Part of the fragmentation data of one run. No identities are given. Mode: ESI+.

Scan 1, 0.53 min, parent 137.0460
137.0436, 100; 114.0873, 7; 119.0516, 7
123.0581, 6; 94.0392, 5; 109.0279, 4

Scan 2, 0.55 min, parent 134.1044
87.0986, 100; 86.0956, 49; 88.0972, 9

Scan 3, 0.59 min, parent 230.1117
230.1123, 100; 115.0905, 12; 217.0484, 11
201.0140, 10; 97.0797, 10; 185.1102, 9
159.0714, 8; 138.0981, 8; 159.0343, 8
160.9758, 8; 211.1044, 8; 109.0272, 8
152.0703, 8; 144.0762, 7; 149.0684, 6
157.1117, 5; 109.0693, 5

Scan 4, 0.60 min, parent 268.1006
137.0458, 100; 152.0561, 78; 136.0611, 47
176.0678, 9; 258.1476, 9; 223.1029, 8
153.0610, 8; 139.0092, 7; 156.9030, 7
209.1035, 7; 210.0415, 7; 135.0265, 6
160.0584, 6; 219.0038, 6; 156.9753, 6
150.0502, 6; 251.1168, 5; 119.9790, 4
239.0135, 4; 251.2044, 4

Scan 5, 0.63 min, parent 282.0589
282.0576, 100; 152.0590, 12; 132.1003, 3
254.8964, 2; 204.0259, 2; 275.0523, 2
135.0278, 2; 152.0357, 2; 263.2378, 2
162.0542, 2; 163.1493, 2; 265.2529, 2
176.0620, 2; 137.0202, 2; 165.1283, 2
181.1200, 2; 175.1459, 2; 267.1667, 2
144.0778, 2; 163.0763, 2; 254.9886, 2
86.0951, 1

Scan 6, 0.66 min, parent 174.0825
174.0807, 100; 149.9495, 13; 131.0297, 11
167.0272, 11; 129.1071, 11; 157.0858, 11
139.0751, 10; 146.9616, 8; 151.0257, 7
137.0615, 7; 128.0336, 7; 132.0037, 7
113.9413, 6; 149.9905, 5

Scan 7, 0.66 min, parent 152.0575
152.0578, 100; 89.0564, 26; 110.0347, 16
132.9514, 11; 128.0138, 10; 133.0797, 9
109.0465, 6; 119.0357, 6; 135.0317, 6
108.0716, 5

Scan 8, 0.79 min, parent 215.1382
116.0692, 100; 215.1400, 74; 197.1223, 9
154.1162, 7; 153.1027, 7; 85.0270, 6
138.0547, 5; 198.0655, 5; 132.0153, 5
137.0199, 4

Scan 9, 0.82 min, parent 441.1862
276.1077, 100; 138.0556, 62; 120.0791, 26
186.0763, 24; 166.0858, 21; 168.0655, 20
296.0714, 9; 359.1324, 9; 144.0606, 8
126.0533, 8; 139.0565, 8; 431.7902, 8
117.0564, 7; 298.0870, 7; 183.9904, 7
198.0720, 7; 256.0630, 6; 280.1515, 6
400.0276, 6; 212.0878, 6; 366.9680, 6
405.9487, 6

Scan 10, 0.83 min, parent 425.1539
166.0870, 100; 120.0828, 29; 260.0766, 28
167.0899, 14; 173.0435, 11; 262.0687, 10
215.0533, 9; 425.1600, 7; 295.0481, 6
220.9070, 6; 331.2177, 6; 399.8001, 6
276.1042, 6; 387.1666, 5; 307.0547, 5
171.0103, 4; 251.1463, 4; 287.0592, 4
218.1362, 4

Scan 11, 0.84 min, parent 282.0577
282.0581, 100; 280.1273, 10; 134.0988, 9
117.0544, 8; 266.1547, 8; 169.9597, 7
195.1474, 7; 83.0832, 7; 254.0396, 7
138.0677, 7; 255.9332, 7; 254.9289, 7
121.0628, 6; 255.0140, 6; 273.0323, 6
133.0818, 6; 191.0728, 6; 271.3413, 6
84.9593, 5; 221.1368, 5; 249.0488, 5
216.9998, 5

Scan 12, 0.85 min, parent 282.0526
280.1269, 100; 154.1283, 80; 120.0835, 73
210.1456, 64; 277.0548, 59; 95.0488, 57
262.0032, 57; 83.0847, 55; 95.0848, 55
165.0566, 52; 113.0503, 50; 183.0855, 50
195.0275, 48; 196.7908, 48; 229.0799, 48
146.9920, 41; 227.0847, 41; 178.0692, 39
204.1295, 39; 265.1201, 39; 182.0714, 36
205.0850, 36

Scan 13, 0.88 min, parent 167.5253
120.0808, 100; 121.0843, 63; 84.9601, 10
103.0514, 9; 132.0507, 5; 149.0611, 4

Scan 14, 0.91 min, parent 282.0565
282.0576, 100; 238.0762, 11; 152.0717, 9
150.0851, 9; 134.0833, 8; 221.1053, 8
180.0639, 7; 224.1143, 7; 248.0433, 7
194.0340, 6; 137.0210, 5; 93.0707, 5
151.0751, 5; 156.9357, 5; 207.1156, 5
220.8856, 5; 259.9084, 5; 98.0571, 5
238.1084, 5; 107.0843, 4; 120.0008, 4
233.0490, 4

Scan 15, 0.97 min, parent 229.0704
181.9513, 100; 137.0200, 91; 109.0270, 86
169.0489, 83; 141.0538, 72; 110.0335, 45
221.0147, 43; 229.0734, 41; 113.0592, 40
128.8885, 40; 188.0935, 40; 173.0329, 38
200.1405, 36; 205.9735, 34; 126.0834, 28

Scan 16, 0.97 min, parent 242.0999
242.1027, 100; 127.0508, 19; 103.0420, 19
205.0381, 13; 130.0880, 10; 219.1449, 10
104.0455, 9; 187.0464, 9; 169.0289, 9
118.0891, 8; 155.8955, 8; 87.0440, 7
191.0080, 7; 225.0900, 7; 225.1338, 7
220.1149, 6; 140.9104, 6; 223.0719, 5
141.0621, 5; 169.0493, 5; 225.1804, 5
126.9532, 5

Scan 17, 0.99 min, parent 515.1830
242.0961, 100; 296.0740, 74; 297.0718, 33
513.1993, 16; 264.0777, 14; 159.9766, 13
409.8683, 12; 312.0425, 11; 274.0914, 10
440.0859, 10; 181.0416, 10; 427.4435, 9
266.0630, 9; 276.0710, 9; 302.9598, 9
243.1133, 8; 258.9865, 8; 279.0361, 8
437.2043, 8; 189.9835, 8; 263.0577, 8
290.1053, 8

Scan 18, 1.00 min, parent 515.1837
296.0712, 100; 242.1010, 83; 243.0978, 18
454.9484, 12; 232.0756, 11; 239.1363, 11
269.0770, 11; 414.0293, 11; 229.0773, 10
375.0750, 10; 386.1842, 10; 495.0027, 10
125.0728, 10; 184.0850, 10; 261.0304, 10
243.0552, 9; 307.9797, 9; 449.0800, 9
228.9107, 8; 363.1174, 8; 156.0938, 8
221.0689, 8

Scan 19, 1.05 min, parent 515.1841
242.0988, 100; 296.0742, 66; 297.0821, 14
243.1208, 14; 319.7548, 11; 407.8815, 10
131.0284, 8; 243.0120, 8; 277.0744, 8
298.0785, 8; 137.0236, 8; 204.9813, 8
345.0147, 8; 369.8882, 7; 430.0923, 7
348.0369, 7; 449.0404, 7; 297.0351, 6
199.0591, 6; 231.8684, 6; 417.0213, 6
147.0129, 6

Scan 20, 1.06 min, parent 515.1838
242.1000, 100; 296.0731, 80; 297.0747, 27
243.1025, 23; 260.0746, 14; 506.8974, 13
241.1774, 13; 396.0318, 12; 404.0390, 11
184.0688, 10; 198.9232, 10; 399.9686, 10
238.0020, 10; 182.0334, 9; 326.9067, 9
460.1240, 9; 426.2742, 9; 237.0027, 9
241.0124, 9; 254.0712, 9; 229.9724, 8
239.1645, 8

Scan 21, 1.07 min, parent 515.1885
242.1000, 100; 296.0739, 66; 297.0828, 15
243.1050, 11; 218.0687, 9; 370.0349, 9
370.9779, 8; 277.0828, 7; 467.5329, 7
411.0447, 6; 180.0651, 6; 304.0677, 6
401.0199, 6; 154.9661, 5; 260.1648, 5
190.9970, 5; 294.0749, 5; 196.0217, 5
169.0360, 4; 233.0599, 4; 296.0343, 4
469.0717, 4

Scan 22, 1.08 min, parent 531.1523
531.1501, 100; 294.0842, 16; 302.0139, 13
276.0727, 13; 305.9028, 12; 251.0802, 11
459.6509, 11; 138.0493, 10; 238.0540, 9
218.0679, 9; 370.4189, 9; 286.9528, 9
343.0051, 8; 448.0521, 8; 259.0512, 8
276.9995, 8; 235.0520, 8; 246.0687, 8
321.9662, 7; 327.0434, 7; 490.1439, 7
128.0013, 7

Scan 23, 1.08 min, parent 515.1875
242.0994, 100; 296.0713, 82; 297.0842, 18
244.0627, 14; 428.0403, 12; 294.9643, 10
243.1089, 10; 513.1456, 8; 154.9422, 8
312.0539, 7; 173.9676, 7; 209.0384, 7
415.1374, 7; 262.0925, 7; 468.1683, 7
456.0758, 6; 215.9802, 6; 235.0571, 6
195.0474, 6; 312.1346, 6; 314.0847, 6
480.0223, 5

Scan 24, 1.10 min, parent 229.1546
229.1563, 100; 109.0245, 93; 204.9660, 88
173.0769, 75; 145.9256, 55; 169.0465, 42
191.0840, 38; 99.0719, 37; 115.9588, 37
163.9325, 34; 215.0836, 33; 140.0957, 32
105.9378, 29; 136.9546, 29; 143.0024, 29
193.0211, 26; 195.9678, 26

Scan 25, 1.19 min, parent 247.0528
245.0630, 100; 202.1204, 30; 222.9411, 26
135.0263, 25; 156.1766, 25; 187.0548, 25
189.0571, 23; 198.9677, 23; 222.0123, 23
101.0557, 22; 224.7381, 22; 87.0419, 21
221.0702, 21; 211.1033, 20; 231.0029, 18

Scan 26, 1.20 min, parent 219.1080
217.1043, 100; 133.0147, 37; 190.9437, 36
154.1589, 30; 148.0613, 27; 184.0895, 27
156.0374, 20

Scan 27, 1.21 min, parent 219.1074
217.1059, 100; 219.1080, 60; 147.0797, 38
209.0685, 34; 84.9568, 24; 187.1067, 24
149.0145, 21; 203.1800, 21; 196.0367, 20
144.0003, 18; 169.9252, 17; 123.0253, 14
191.0648, 14; 195.0185, 14; 212.9554, 14
167.0356, 13

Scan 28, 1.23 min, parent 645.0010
392.9285, 100; 576.3376, 87; 285.0432, 76
602.0159, 76; 225.0781, 74; 295.0424, 74
394.8713, 71; 506.0090, 71; 258.0493, 66
279.1256, 66; 642.0084, 63; 499.1264, 58
603.0256, 55; 478.4547, 53; 558.8831, 53
583.9086, 53; 633.2263, 53; 210.9536, 50

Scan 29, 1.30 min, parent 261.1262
241.0509, 100; 242.1876, 77; 84.0460, 67
165.9823, 67; 259.0844, 67; 86.0940, 63
243.0171, 60; 244.8729, 58; 199.0932, 50
249.9291, 50; 177.0403, 48; 235.0493, 48
168.9796, 42; 170.0554, 40

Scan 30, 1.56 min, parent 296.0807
153.9777, 100; 193.0928, 92; 177.0555, 73
212.0588, 73; 192.0627, 70; 178.1009, 62
269.1910, 54; 242.9896, 51

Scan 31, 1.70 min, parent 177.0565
149.0218, 100; 177.0531, 19; 147.0786, 18
106.9916, 17; 119.0500, 15; 162.9731, 15
148.0198, 14; 79.0543, 14; 134.9857, 13
158.0031, 13; 141.0899, 12; 129.9826, 11
167.0111, 11; 114.9830, 11; 158.9727, 10
135.9455, 9

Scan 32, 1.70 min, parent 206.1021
188.0709, 100; 146.0605, 44; 118.0652, 12
144.0781, 12; 189.0710, 7; 116.0588, 5
145.0836, 5; 170.0559, 5; 143.0730, 4

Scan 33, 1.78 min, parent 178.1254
91.0528, 100; 119.0474, 80; 128.9479, 34
86.0954, 31; 172.9545, 29; 132.9930, 23
116.9804, 21

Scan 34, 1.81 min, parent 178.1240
178.1223, 100; 119.0483, 28; 91.0526, 7
103.0074, 6; 156.9778, 5; 150.0136, 4
149.0194, 4; 167.0531, 4; 147.9125, 4
161.0842, 3; 120.9168, 3

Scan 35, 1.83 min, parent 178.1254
119.0460, 100; 149.0234, 95; 91.0539, 74
153.0455, 30; 137.0749, 23; 121.0603, 21
163.0649, 18

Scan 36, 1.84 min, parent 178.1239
178.1227, 100; 119.0477, 31; 149.0192, 22
143.0686, 8; 116.0677, 7; 130.0842, 6
120.0500, 5; 125.9822, 5

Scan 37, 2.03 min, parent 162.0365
162.0341, 100; 153.0269, 13; 132.1715, 12
152.0206, 11; 120.0246, 9; 139.0368, 9
87.0428, 9; 134.0902, 8; 139.9847, 8
124.9701, 7; 142.0384, 7; 97.0089, 6
142.9573, 5

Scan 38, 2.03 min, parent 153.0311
153.0315, 100; 133.0330, 97; 120.0252, 31
124.0286, 15; 142.0404, 14; 114.9691, 13
113.0412, 12; 111.0196, 11; 104.0272, 10
107.0138, 10; 129.0293, 10; 116.0277, 9
98.0089, 7; 89.0628, 6; 130.0622, 5
132.9812, 5

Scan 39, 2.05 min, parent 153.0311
153.0309, 100; 133.0328, 92; 142.0396, 33
107.0201, 13; 124.0260, 9; 125.9696, 8
119.0356, 7; 104.0343, 6; 134.9442, 6
82.0150, 6; 120.0281, 5; 111.0151, 5
132.9810, 5; 137.0116, 5; 129.0327, 5
113.0343, 4

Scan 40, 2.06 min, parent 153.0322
142.0395, 100; 153.0294, 97; 133.0310, 79
120.0265, 45; 150.9930, 25; 148.0351, 24
100.0303, 21; 151.0271, 21; 106.0293, 20
114.9691, 19; 107.0177, 18; 104.0352, 16
122.0395, 16; 113.0115, 15; 141.0271, 14
98.0136, 13; 111.0188, 13; 129.0284, 12
136.0703, 11; 132.9804, 9; 149.0336, 9
115.0037, 7

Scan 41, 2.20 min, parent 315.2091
215.1393, 100; 197.1253, 20; 216.1378, 18
175.0935, 13; 313.1752, 13; 158.0968, 11
185.0935, 10; 229.1559, 10; 263.1072, 10
303.0212, 10; 241.0562, 9; 103.0346, 9
181.0523, 8; 313.1034, 8; 87.0425, 7
137.0547, 7; 146.0763, 7; 225.1208, 7
296.0458, 7; 296.1836, 7; 159.0606, 7
126.0509, 7

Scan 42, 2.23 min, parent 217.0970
144.0825, 100; 145.0794, 43; 115.0316, 35
117.0681, 27; 143.0700, 22; 194.9411, 22
195.0463, 22; 159.0916, 17; 190.1087, 17
177.0051, 16

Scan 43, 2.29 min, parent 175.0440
175.0439, 100; 155.0461, 15; 146.0407, 11
133.0349, 6; 126.0433, 2; 117.0369, 2
142.0390, 2; 114.9692, 1; 151.0262, 1
98.0148, 1; 127.0117, 1; 107.0178, 1
156.0452, 1; 135.0510, 1; 124.0267, 1
120.0217, 1; 163.0284, 1

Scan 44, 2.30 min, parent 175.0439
175.0435, 100; 155.0462, 22; 146.0415, 16
126.0431, 7; 133.0337, 6; 135.0507, 1
145.0186, 1; 107.0154, 1; 151.0271, 1
113.0350, 1; 169.0018, 1; 98.0107, 1

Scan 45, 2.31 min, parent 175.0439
175.0441, 100; 155.0462, 26; 146.0404, 21
133.0334, 7; 126.0442, 6; 135.0497, 2
151.0267, 2; 113.0345, 1; 107.0171, 1
122.0419, 1

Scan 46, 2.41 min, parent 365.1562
365.1569, 100; 363.1599, 70; 347.1702, 4
182.0822, 4; 231.0808, 3; 168.0665, 3

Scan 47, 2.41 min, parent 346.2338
327.2012, 100; 89.0591, 41; 133.0856, 40
328.2043, 29; 177.1117, 16; 344.2276, 5
329.2061, 5; 134.0882, 4; 239.1492, 4
221.1381, 4; 283.1748, 4

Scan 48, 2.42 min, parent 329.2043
133.0853, 100; 327.2008, 94; 89.0592, 82
177.1113, 40; 134.0881, 10; 283.1759, 7
221.1374, 7; 90.0624, 6; 239.1496, 6
178.1144, 4

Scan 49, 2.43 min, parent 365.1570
363.1626, 100; 365.1578, 28; 305.1567, 7

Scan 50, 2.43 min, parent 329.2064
327.2010, 100; 89.0591, 95; 133.0852, 95
177.1118, 40; 283.1738, 9; 221.1389, 8
134.0887, 8; 239.1483, 8; 90.0628, 5
178.1145, 5

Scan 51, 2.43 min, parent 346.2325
327.2010, 100; 133.0853, 43; 89.0591, 42
328.2046, 25; 177.1121, 17; 344.2268, 6
221.1373, 6; 329.2075, 6

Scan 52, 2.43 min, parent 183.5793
161.0639, 100; 139.0516, 29; 163.0267, 18
126.0449, 15; 148.0601, 14; 181.0440, 11
145.0172, 10; 164.0307, 7; 135.0483, 6
113.9632, 6; 128.8441, 4; 137.0696, 4
115.9857, 4; 126.0890, 4; 164.0705, 4

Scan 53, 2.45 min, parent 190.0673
190.0674, 100; 161.0629, 23; 139.0525, 20
148.0559, 13; 126.0449, 9; 162.0706, 5
151.0350, 5; 146.0439, 4; 145.0409, 3
160.0683, 3; 142.9551, 3; 153.0311, 3
170.0436, 3; 142.9998, 3; 133.0285, 3
155.0453, 3; 127.0057, 2; 113.0362, 2
169.0020, 2; 100.9934, 2; 120.0818, 2
129.0395, 2

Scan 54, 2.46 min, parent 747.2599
393.1065, 100; 394.1095, 15; 335.1013, 12

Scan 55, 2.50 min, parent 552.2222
422.1582, 100; 423.1636, 24; 473.1949, 18
534.2089, 15; 115.0846, 11; 474.2045, 9
535.2125, 6; 334.0940, 5; 424.1597, 5
390.1373, 5; 536.2057, 5; 114.0532, 4

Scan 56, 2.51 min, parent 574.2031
574.2054, 100; 301.1187, 6; 418.1540, 5
174.1065, 5; 180.1087, 5; 541.1024, 4
91.0153, 4; 87.0432, 4; 269.0381, 4
367.0121, 4; 445.1372, 4; 352.1980, 4
385.2271, 4; 388.0751, 4; 437.2567, 4
473.0101, 4; 213.2306, 4; 249.1092, 4
343.0714, 4; 458.9889, 4; 519.9077, 4
298.0100, 3

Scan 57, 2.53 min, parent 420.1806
405.1751, 100; 420.1823, 86; 400.2181, 27
383.1947, 18; 377.1400, 12; 336.1232, 12
120.0890, 10; 189.0480, 10; 181.0450, 9
292.0584, 9; 181.0947, 9; 219.0757, 8
283.1082, 8; 90.0645, 8; 345.1485, 8
251.0796, 7; 297.1067, 7; 161.0079, 7
201.1040, 7; 347.1393, 7; 103.0375, 7
207.1096, 7

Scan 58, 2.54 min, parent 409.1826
409.1833, 100; 407.1874, 47; 319.1352, 4
231.0839, 2

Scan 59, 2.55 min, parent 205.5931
183.0771, 100; 161.0636, 41; 181.0395, 21
139.0512, 17; 163.0276, 11; 189.0440, 10
137.0131, 8; 145.0191, 8; 126.0464, 8
184.0796, 6; 119.0023, 6; 174.0435, 5
148.0548, 5; 162.0687, 4; 182.1606, 4

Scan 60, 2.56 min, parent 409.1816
407.1882, 100; 409.1857, 25; 349.1829, 11

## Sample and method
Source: Homo sapiens
Mass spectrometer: maXis impact HD
Preparation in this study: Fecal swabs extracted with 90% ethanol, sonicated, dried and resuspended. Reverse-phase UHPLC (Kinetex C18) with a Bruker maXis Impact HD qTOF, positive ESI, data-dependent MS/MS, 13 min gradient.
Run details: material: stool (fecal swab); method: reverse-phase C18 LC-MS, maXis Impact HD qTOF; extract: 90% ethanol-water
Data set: American Gut Phase 1 - Metabolomics
